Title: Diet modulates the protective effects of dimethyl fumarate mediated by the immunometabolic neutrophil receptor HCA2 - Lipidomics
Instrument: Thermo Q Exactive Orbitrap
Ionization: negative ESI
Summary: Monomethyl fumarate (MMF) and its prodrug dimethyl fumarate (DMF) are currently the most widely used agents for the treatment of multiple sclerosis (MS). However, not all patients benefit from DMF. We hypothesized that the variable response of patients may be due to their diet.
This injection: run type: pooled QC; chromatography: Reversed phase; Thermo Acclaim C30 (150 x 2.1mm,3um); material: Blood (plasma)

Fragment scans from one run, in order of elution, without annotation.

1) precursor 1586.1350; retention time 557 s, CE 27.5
255.2329:119 279.2330:999 281.2490:199 480.3095:26 506.3263:34 742.5421:181 768.5583:160

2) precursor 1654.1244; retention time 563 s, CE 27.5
138.7201:220 146.1124:265 279.2326:999 519.1962:408 1562.3552:539 1602.8948:595

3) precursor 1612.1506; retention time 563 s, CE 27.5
139.8569:46 143.0690:46 227.4552:57 279.2328:999 281.2495:415 283.6735:64 346.1067:65 550.5541:67 586.1940:77 592.2091:81 631.5856:85 768.5524:348 779.4836:92 1184.3809:96

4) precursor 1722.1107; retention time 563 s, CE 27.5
139.1013:519 139.1845:532 171.5598:576 327.2127:659 458.9866:700 1632.0175:938 1708.5254:999

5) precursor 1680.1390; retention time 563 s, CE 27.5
178.8590:721 213.6761:794 279.2279:759 433.9346:999

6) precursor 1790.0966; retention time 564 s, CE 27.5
124.8917:357 126.1563:395 183.0093:530 272.7916:674 347.5713:683 421.6889:682 927.4600:928 961.5496:999

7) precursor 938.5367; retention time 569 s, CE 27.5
91.9741:187 112.9872:999 119.1601:37 268.2801:42

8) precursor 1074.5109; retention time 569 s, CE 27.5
91.9728:122 91.9787:139 112.9872:999 180.9741:164 233.2378:75 248.9595:80 383.3003:75 784.5966:81

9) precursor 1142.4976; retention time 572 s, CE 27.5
91.9722:867 91.9787:775 94.9374:246 112.9871:999 196.1891:260 351.8559:304 373.8921:276 527.1643:327 675.8687:318 746.4796:317 837.1241:339

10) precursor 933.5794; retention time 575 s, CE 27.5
91.9746:355 93.0837:67 108.9006:76 112.9872:999 199.0666:64 298.2711:73

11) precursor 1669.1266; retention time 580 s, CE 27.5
146.8526:32 152.9978:36 197.1751:36 241.0129:220 242.0119:39 281.7284:45 283.2642:227 303.2336:252 419.2568:109 448.5652:50 563.1164:53 581.3094:179 659.3389:61 713.0233:53 885.5495:999

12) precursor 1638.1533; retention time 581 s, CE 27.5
136.9581:47 175.8966:61 241.0122:190 245.1159:55 283.2652:284 303.2335:187 305.2503:80 353.4095:85 419.2581:136 427.8394:73 470.5190:75 528.2579:82 581.3158:118 601.4578:79 738.6371:85 885.5516:999 1316.5579:92
